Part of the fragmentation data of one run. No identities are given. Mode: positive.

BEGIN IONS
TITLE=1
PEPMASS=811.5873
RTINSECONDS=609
87.050 576
99.086 423
108.090 285
115.083 280
117.097 999
157.111 317
172.109 204
175.137 647
186.129 416
233.182 455
380.252 212
395.257 317
409.261 190
438.289 335
447.284 288
453.302 229
453.795 199
460.301 386
467.313 367
482.317 327
482.831 194
496.332 278
511.336 421
518.342 192
525.347 288
535.360 285
569.368 212
593.390 236
612.404 221
621.422 440
651.426 256
679.457 285
709.466 288
737.503 244
767.515 231
795.551 221
END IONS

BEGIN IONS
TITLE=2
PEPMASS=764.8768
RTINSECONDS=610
87.050 317
99.086 424
117.095 789
157.110 280
157.125 310
175.137 416
186.128 351
233.179 277
313.201 421
331.214 284
351.229 281
371.241 335
380.249 657
389.256 646
409.271 814
409.772 319
438.290 920
438.791 392
447.293 758
467.312 999
467.817 499
496.335 847
496.836 655
505.334 451
525.351 760
525.852 414
554.372 636
563.380 530
583.399 456
612.417 292
612.919 307
621.425 437
622.424 317
679.462 646
737.502 832
738.509 307
END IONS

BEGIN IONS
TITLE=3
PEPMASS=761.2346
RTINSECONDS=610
117.096 784
157.127 409
175.138 685
186.128 653
233.180 566
244.170 372
313.202 357
342.225 253
351.230 276
380.252 385
380.751 251
389.253 586
409.272 874
409.772 363
438.291 725
438.793 366
447.295 999
467.312 881
467.814 667
496.332 937
496.832 346
505.337 589
525.356 689
525.853 421
526.357 251
554.377 470
554.878 261
563.380 688
583.390 384
583.895 356
612.413 300
621.418 523
641.444 255
679.461 824
737.500 646
738.513 323
END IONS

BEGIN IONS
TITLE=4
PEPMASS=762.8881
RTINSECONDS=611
99.087 411
117.097 812
157.110 355
175.138 679
186.130 644
215.150 250
233.179 630
273.191 319
313.203 234
331.207 271
351.230 435
371.246 387
380.252 475
389.254 683
409.273 410
409.770 295
438.290 858
438.794 494
447.296 717
448.294 262
467.312 999
467.813 277
496.335 719
496.834 525
505.337 716
506.340 295
525.352 755
525.857 390
554.378 502
554.874 320
563.379 780
621.416 628
679.460 862
680.459 247
737.505 694
738.507 422
END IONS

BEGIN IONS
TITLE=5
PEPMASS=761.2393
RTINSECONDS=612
99.085 281
115.081 268
117.096 823
157.126 381
175.137 603
186.129 310
215.148 280
233.178 664
351.227 347
380.250 363
389.256 562
409.270 525
409.774 266
438.289 796
438.793 370
439.292 235
447.293 649
448.300 233
467.309 775
467.813 558
496.331 999
496.835 460
505.334 568
525.354 698
525.853 315
554.376 539
555.379 299
563.378 402
583.393 359
583.903 229
612.415 326
612.912 234
621.419 539
641.445 239
679.463 520
737.503 808
END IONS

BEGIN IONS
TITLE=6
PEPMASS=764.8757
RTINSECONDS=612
99.087 70
117.096 142
157.110 113
175.138 84
186.129 60
233.179 121
313.205 91
342.220 57
351.224 78
380.246 100
389.256 107
409.269 213
409.771 87
438.290 237
438.793 93
447.297 113
467.314 165
467.813 107
496.334 171
496.832 137
505.335 119
525.356 157
525.853 80
554.377 119
555.380 55
563.376 126
583.390 60
583.891 72
612.406 69
621.422 129
679.465 121
737.506 149
738.505 61
762.511 115
763.014 56
764.867 999
END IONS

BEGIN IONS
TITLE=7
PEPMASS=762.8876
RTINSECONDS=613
99.085 353
117.096 799
157.126 522
175.139 629
186.128 493
233.179 530
313.198 255
331.212 253
371.245 302
380.245 263
389.256 593
409.269 702
409.770 474
429.287 290
438.288 788
438.797 522
447.292 661
467.311 999
467.809 395
468.317 281
496.336 600
496.836 483
505.339 801
506.338 305
525.351 694
525.856 250
554.380 472
554.882 365
563.380 581
583.400 364
621.422 634
641.441 324
679.463 683
721.735 315
737.505 436
738.504 314
END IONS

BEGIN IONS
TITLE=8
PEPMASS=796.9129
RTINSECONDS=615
97.073 442
99.087 366
117.098 709
157.126 580
173.122 585
175.138 799
186.128 999
371.239 371
389.251 519
402.263 638
409.268 433
433.281 495
438.286 690
447.290 500
460.301 604
467.307 495
489.331 633
491.318 604
496.335 566
505.333 480
518.349 438
547.366 523
549.366 404
563.391 447
564.379 500
576.391 385
612.420 442
621.424 699
665.449 595
679.463 738
737.511 638
758.262 385
762.517 376
781.536 533
793.471 419
793.529 780
END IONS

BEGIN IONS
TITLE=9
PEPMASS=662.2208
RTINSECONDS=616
87.051 600
117.099 653
137.113 442
175.136 822
233.178 469
313.209 584
380.246 672
389.253 669
402.255 465
409.277 546
412.268 411
432.266 450
438.290 803
447.298 738
460.297 530
467.314 999
489.824 461
496.329 942
497.318 465
505.340 492
526.348 546
548.354 626
554.366 507
576.398 469
583.400 846
605.404 430
605.910 411
612.412 523
END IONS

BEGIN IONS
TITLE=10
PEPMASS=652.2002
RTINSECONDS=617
87.049 65
117.099 74
157.129 56
166.132 53
255.162 66
351.232 48
371.244 87
387.244 54
389.255 98
409.767 52
429.287 76
438.292 88
447.298 66
449.275 57
453.301 102
453.792 51
460.304 51
467.310 99
468.303 78
489.319 67
496.330 75
504.327 52
525.361 62
525.866 69
546.866 48
562.378 61
584.391 53
612.411 82
621.415 75
640.441 51
648.935 53
649.106 83
649.429 93
652.192 999
END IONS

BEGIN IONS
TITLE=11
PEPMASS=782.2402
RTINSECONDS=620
87.049 497
99.086 504
108.093 417
115.082 529
117.097 999
137.112 292
175.137 684
186.128 342
215.147 430
233.179 302
322.209 287
331.213 340
371.243 287
380.256 549
409.265 512
409.772 390
438.291 969
438.789 367
447.294 709
467.314 872
467.812 372
496.332 714
505.330 477
525.355 712
525.855 497
526.359 342
554.371 330
563.381 332
583.391 559
621.422 509
679.462 782
737.500 712
779.533 300
779.765 335
780.284 350
780.521 287
END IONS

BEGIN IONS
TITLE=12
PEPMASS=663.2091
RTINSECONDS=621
87.051 128
99.088 86
108.091 68
115.080 67
117.096 129
175.136 97
319.182 60
342.223 62
374.232 77
377.224 62
380.251 73
389.253 97
402.267 78
409.273 110
438.293 145
461.289 87
467.314 105
496.328 150
496.838 64
505.336 71
525.357 89
525.855 90
548.358 81
554.376 97
554.875 94
563.378 68
583.391 101
583.910 68
584.382 89
609.392 84
612.419 113
621.411 89
663.200 999
END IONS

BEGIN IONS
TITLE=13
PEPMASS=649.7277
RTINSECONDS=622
99.086 227
117.097 329
157.107 385
175.137 220
176.069 215
186.124 301
233.178 331
380.253 310
381.245 213
409.274 347
410.267 238
417.268 285
424.268 249
431.286 260
438.294 322
447.295 324
449.275 270
493.339 211
497.321 403
504.332 245
505.330 227
507.313 240
525.352 573
526.352 231
547.366 272
554.369 294
583.908 360
584.887 215
612.417 306
613.432 240
621.419 238
623.402 304
646.426 451
647.437 999
647.949 301
648.196 258
END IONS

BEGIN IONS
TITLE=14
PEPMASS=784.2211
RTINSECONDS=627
81.035 97
99.086 82
117.096 134
157.128 85
175.136 76
186.131 102
215.149 72
273.192 79
313.207 69
371.242 69
380.251 141
380.749 90
389.253 119
409.272 258
438.291 275
438.796 129
439.295 70
447.295 256
467.309 192
467.814 119
496.334 238
496.837 123
505.338 113
525.358 217
525.852 154
554.376 154
563.375 98
583.396 124
583.900 113
612.421 71
621.416 127
641.435 84
679.460 154
737.501 139
738.503 87
784.210 999
END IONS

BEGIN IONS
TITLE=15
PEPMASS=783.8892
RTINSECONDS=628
87.049 309
99.085 231
108.091 221
115.081 200
117.097 471
157.126 314
175.137 341
186.130 330
233.177 311
313.202 260
331.218 196
351.230 247
380.251 407
389.254 474
409.268 616
409.775 276
429.285 212
438.290 999
438.796 227
447.295 519
467.311 722
467.815 387
496.331 836
496.837 385
505.336 435
525.353 571
525.858 351
554.375 270
554.880 205
563.376 289
583.391 363
612.415 215
621.421 345
622.424 199
679.459 377
737.501 520
END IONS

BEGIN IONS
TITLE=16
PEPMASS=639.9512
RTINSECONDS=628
87.050 174
108.092 208
117.096 186
175.136 162
233.176 112
380.249 133
389.257 142
417.269 245
430.283 129
453.802 99
460.303 137
467.311 210
496.329 174
496.835 147
505.332 101
518.345 103
525.348 166
562.365 101
583.889 110
612.418 108
636.944 680
637.070 103
637.187 699
637.439 999
637.688 437
637.936 112
638.407 129
END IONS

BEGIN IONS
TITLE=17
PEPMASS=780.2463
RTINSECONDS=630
99.087 244
115.081 267
117.096 686
175.137 606
215.153 347
233.179 334
244.166 234
313.201 279
331.226 256
351.232 269
351.729 222
371.245 382
380.248 853
389.255 836
409.270 769
409.769 581
438.290 937
438.793 279
447.296 639
467.311 999
467.812 287
496.332 785
496.836 366
505.333 530
525.351 620
525.858 491
554.376 784
563.378 375
583.399 438
583.898 267
612.422 321
621.416 531
679.462 477
693.987 286
737.507 614
738.505 352
END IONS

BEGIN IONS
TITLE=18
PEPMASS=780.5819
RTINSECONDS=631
87.049 243
99.087 567
117.096 675
157.129 403
175.137 449
186.131 329
233.178 327
273.188 286
313.204 330
351.227 274
371.243 370
380.246 489
389.253 439
400.261 247
409.270 999
438.291 959
438.795 544
447.293 493
467.313 903
467.811 494
496.330 962
496.837 357
505.336 635
525.357 883
525.855 523
554.374 695
554.876 289
563.380 612
583.397 544
583.895 270
584.408 243
612.414 403
621.415 553
679.463 592
680.471 300
737.505 566
END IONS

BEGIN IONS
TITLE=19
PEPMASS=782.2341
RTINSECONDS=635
87.049 306
115.081 317
117.095 912
157.109 337
157.125 439
175.137 759
186.130 515
215.152 326
233.180 626
273.191 291
322.209 387
351.230 303
380.250 366
380.751 320
389.255 558
409.268 658
429.283 239
438.292 806
438.795 512
447.295 999
467.312 718
467.812 410
496.332 652
496.828 339
505.341 603
525.352 652
525.858 429
554.370 763
554.877 414
563.379 607
612.411 427
621.418 506
679.460 686
737.507 936
738.515 287
779.772 243
END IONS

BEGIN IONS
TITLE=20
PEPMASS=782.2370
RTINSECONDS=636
87.049 411
99.086 356
117.096 847
157.108 300
157.128 673
175.137 852
186.127 729
215.151 270
233.177 327
313.200 285
351.227 306
371.243 287
380.247 437
389.251 531
409.273 655
438.292 856
438.788 515
447.292 749
467.309 832
467.814 361
496.331 999
496.837 470
505.332 581
525.349 588
554.373 511
554.875 354
563.376 422
583.393 571
612.415 423
621.418 439
622.428 287
641.440 330
679.471 560
680.463 278
737.502 798
738.508 285
END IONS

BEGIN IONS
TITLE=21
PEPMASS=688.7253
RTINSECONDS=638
115.082 90
117.097 144
157.128 67
216.926 77
226.952 92
375.239 57
380.248 120
389.256 130
409.271 108
438.290 81
438.784 59
439.284 61
453.298 72
460.302 108
467.315 80
482.321 65
489.311 96
489.827 56
490.317 61
496.336 114
496.829 99
504.326 64
505.337 68
512.327 75
518.358 56
518.853 76
525.350 78
563.390 55
583.387 68
583.905 96
612.410 101
653.411 67
679.458 55
686.447 103
686.779 64
688.720 999
END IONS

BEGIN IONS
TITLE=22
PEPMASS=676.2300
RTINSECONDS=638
81.037 138
117.095 250
157.126 219
175.140 184
233.178 188
313.204 171
380.250 134
389.254 290
395.258 176
409.266 198
447.296 153
467.313 245
467.810 149
473.983 139
496.336 287
497.332 166
525.352 327
525.856 249
526.354 153
533.346 139
554.378 225
554.881 142
563.385 263
612.414 320
621.409 176
641.934 163
673.461 922
673.707 999
673.958 979
674.212 340
674.457 303
674.713 174
END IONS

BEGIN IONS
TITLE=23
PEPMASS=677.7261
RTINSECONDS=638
108.091 508
117.098 583
157.129 460
175.136 464
380.254 520
389.256 440
395.254 532
402.264 444
415.938 396
417.273 440
438.292 416
439.284 396
447.301 511
467.312 792
467.816 428
477.310 516
496.333 652
496.839 559
521.328 388
524.344 440
525.355 511
533.352 552
554.885 516
555.364 428
563.374 460
569.373 492
612.409 472
621.420 476
641.434 468
670.449 520
674.208 999
675.446 384
675.947 715
END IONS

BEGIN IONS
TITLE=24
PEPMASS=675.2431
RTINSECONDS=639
81.037 145
87.054 178
115.081 245
117.097 196
157.127 156
175.137 170
186.127 153
216.929 149
233.178 205
313.204 167
402.263 218
409.270 292
432.274 174
438.293 369
438.786 171
447.295 266
467.314 484
496.337 253
511.341 175
525.353 150
540.362 167
554.377 277
554.879 164
563.374 227
583.392 255
605.402 166
612.422 154
612.913 150
641.437 167
651.423 178
673.457 466
673.709 999
END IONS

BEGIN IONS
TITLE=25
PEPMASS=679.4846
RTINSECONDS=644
115.081 40
117.096 85
157.108 53
216.929 70
226.956 66
380.255 48
389.254 66
409.276 57
409.768 44
438.295 103
438.794 53
447.294 47
467.315 114
467.812 41
496.331 83
496.839 86
505.331 63
525.356 99
526.354 55
554.373 85
563.371 57
583.393 40
605.403 43
612.422 83
612.917 69
621.426 64
676.445 53
676.971 44
677.453 695
677.641 51
677.707 999
677.899 57
677.959 771
END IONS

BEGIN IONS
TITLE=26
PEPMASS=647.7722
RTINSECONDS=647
87.050 286
117.096 337
157.128 420
216.926 999
233.178 290
351.229 420
438.287 293
447.301 391
467.314 427
496.277 290
496.331 652
505.335 333
524.341 322
525.354 579
554.373 391
554.888 308
563.380 453
583.400 333
584.394 337
612.924 366
630.183 355
644.941 319
645.683 319
END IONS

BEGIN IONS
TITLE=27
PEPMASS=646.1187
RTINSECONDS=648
87.050 866
117.095 480
157.108 664
216.928 784
226.955 487
351.225 740
409.271 626
438.289 999
467.312 960
496.353 512
511.342 575
525.365 708
554.879 569
632.425 721
643.775 683
END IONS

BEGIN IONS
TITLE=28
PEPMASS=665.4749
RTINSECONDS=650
87.052 95
108.093 97
117.096 161
158.970 258
226.955 252
395.254 118
402.264 137
424.278 96
438.285 144
439.280 116
447.295 93
460.280 116
460.309 118
467.312 112
467.812 117
482.319 125
489.324 116
497.331 123
505.332 93
518.851 107
526.341 114
584.878 97
612.418 96
613.404 128
621.419 136
623.409 95
646.954 121
656.454 101
662.452 669
662.704 999
662.954 998
663.203 536
663.450 276
663.713 140
END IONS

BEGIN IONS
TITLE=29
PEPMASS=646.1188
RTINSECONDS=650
87.051 999
90.981 653
117.096 727
175.140 836
216.928 554
226.956 583
371.251 415
380.246 638
437.784 455
447.293 386
467.312 460
496.326 495
496.829 608
505.342 534
516.343 410
554.376 490
563.373 564
612.406 564
612.898 376
621.412 663
629.953 376
END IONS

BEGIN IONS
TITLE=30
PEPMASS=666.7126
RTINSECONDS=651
87.048 59
90.981 97
99.085 53
101.101 61
115.078 54
117.096 116
157.126 52
158.968 63
175.140 71
186.130 57
226.953 145
381.241 61
409.273 109
410.266 54
438.290 77
447.299 62
496.333 70
496.837 79
497.322 74
511.344 119
525.354 69
555.366 65
563.376 53
584.380 72
612.913 57
620.421 51
641.420 58
642.424 79
662.948 55
663.205 159
663.460 158
663.703 61
663.948 51
664.425 57
666.703 999
END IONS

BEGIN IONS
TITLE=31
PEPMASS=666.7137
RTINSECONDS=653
81.038 51
90.980 60
108.091 83
117.096 114
157.129 102
158.968 89
175.136 88
226.957 133
233.183 51
366.232 48
409.269 62
431.290 55
439.784 59
447.296 45
467.312 78
468.306 64
496.323 57
496.838 47
505.338 107
518.348 51
525.349 51
526.341 53
554.369 49
555.356 47
563.377 60
605.397 52
623.404 65
627.415 47
641.441 75
651.432 58
662.951 93
663.202 147
663.460 169
664.435 66
666.705 999
END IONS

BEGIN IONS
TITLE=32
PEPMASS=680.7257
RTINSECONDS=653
87.050 44
108.090 43
117.092 48
216.928 42
233.178 49
372.239 42
380.248 53
389.256 48
409.272 56
409.774 43
438.286 80
447.291 77
467.313 91
496.332 80
496.828 64
505.339 62
525.353 113
525.855 108
554.373 69
554.868 47
583.390 55
583.895 43
603.422 47
621.416 54
641.443 43
662.703 56
666.448 53
666.699 49
677.453 496
677.711 999
677.959 643
678.208 387
678.455 264
678.723 65
678.956 51
680.719 529
END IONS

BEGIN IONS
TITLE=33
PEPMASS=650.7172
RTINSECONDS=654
87.049 286
186.133 192
216.929 318
233.184 135
313.203 168
331.214 168
380.244 195
389.254 323
409.272 346
429.792 140
438.290 336
438.801 188
447.295 286
460.304 140
466.296 153
467.312 357
467.812 210
468.317 141
487.331 151
496.333 209
496.837 173
511.334 178
525.349 234
525.856 175
554.375 244
554.882 244
563.390 136
583.390 331
583.903 170
612.413 434
641.927 128
647.431 885
647.757 999
648.094 504
648.435 526
END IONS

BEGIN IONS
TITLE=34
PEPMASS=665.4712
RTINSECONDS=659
87.050 587
99.087 143
117.098 209
175.138 131
203.133 157
226.952 219
351.230 143
380.246 145
389.249 145
410.764 140
438.292 168
439.281 176
447.292 184
467.315 129
467.815 186
468.305 140
475.286 138
505.333 139
526.347 153
539.340 131
554.370 132
555.372 130
583.400 237
584.382 150
612.916 143
651.431 221
662.457 701
662.705 999
662.955 645
663.215 494
663.440 303
END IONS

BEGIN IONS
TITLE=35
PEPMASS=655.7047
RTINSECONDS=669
80.956 55
90.983 55
99.087 63
158.968 69
216.927 90
226.955 152
313.195 53
344.225 90
388.243 55
389.251 51
409.271 71
417.269 75
438.291 113
438.810 51
447.297 53
463.289 51
467.318 77
467.815 60
489.327 52
496.338 129
504.325 95
525.354 54
533.355 57
547.365 56
554.377 110
563.377 54
576.382 73
591.399 50
591.899 53
621.421 52
651.710 81
651.950 193
652.201 509
652.448 127
652.694 111
655.699 999
END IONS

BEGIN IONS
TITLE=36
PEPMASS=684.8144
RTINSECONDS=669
87.051 639
117.099 253
158.967 160
175.138 291
200.126 253
203.137 220
226.957 407
261.179 257
359.208 204
395.256 188
409.267 332
417.257 174
424.275 194
467.315 409
505.335 186
511.340 182
525.351 182
583.402 235
583.903 216
598.402 204
649.422 200
666.453 174
666.709 285
681.216 528
681.468 999
681.558 192
681.714 293
681.964 174
END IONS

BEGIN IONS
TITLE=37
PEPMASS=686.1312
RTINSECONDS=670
87.049 285
117.098 99
157.127 53
158.971 47
203.134 105
216.929 76
226.955 129
255.162 69
417.265 62
419.254 48
424.274 61
429.288 51
475.290 57
482.316 56
496.329 82
505.338 46
510.326 55
511.838 55
525.356 51
540.360 54
598.901 69
649.404 47
666.706 78
666.948 83
671.125 69
686.123 999
END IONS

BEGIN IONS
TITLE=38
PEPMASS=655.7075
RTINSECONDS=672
87.051 161
117.095 206
158.969 241
165.106 200
216.924 202
226.956 530
335.220 167
371.241 239
380.249 208
405.248 228
409.266 206
416.264 153
417.269 275
417.767 204
438.288 275
447.295 149
467.303 216
475.814 190
496.332 216
504.327 155
505.330 249
511.331 157
525.354 237
533.356 281
554.368 237
555.371 163
562.368 157
583.392 269
591.897 261
598.400 188
620.421 163
651.950 620
652.198 999
652.450 930
652.701 408
END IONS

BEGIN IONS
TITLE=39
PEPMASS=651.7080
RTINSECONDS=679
81.037 483
117.096 498
157.110 417
176.071 391
226.956 634
351.228 439
389.252 579
402.261 343
409.267 841
409.764 347
417.267 472
429.282 439
438.292 575
447.300 520
467.314 999
467.817 642
468.308 343
496.328 907
497.335 402
525.352 984
554.373 671
554.875 347
583.394 660
583.901 560
612.913 656
621.418 457
622.426 409
641.440 527
641.933 369
648.431 553
649.416 512
END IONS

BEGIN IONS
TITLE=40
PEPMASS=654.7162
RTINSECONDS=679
99.087 36
158.968 62
186.131 32
216.927 84
226.959 50
389.258 41
439.291 43
446.289 46
467.804 32
504.334 35
562.373 35
612.917 33
621.412 31
637.417 49
651.446 545
651.537 36
651.697 999
651.785 32
651.950 623
652.196 495
652.452 174
652.706 73
652.945 32
653.213 35
END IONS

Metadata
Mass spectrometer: impact
Run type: blank
Method: LC-MS C18 positive ESI, maXis Impact
Keywords: Chagas, fecal, Trypanosoma cruzi
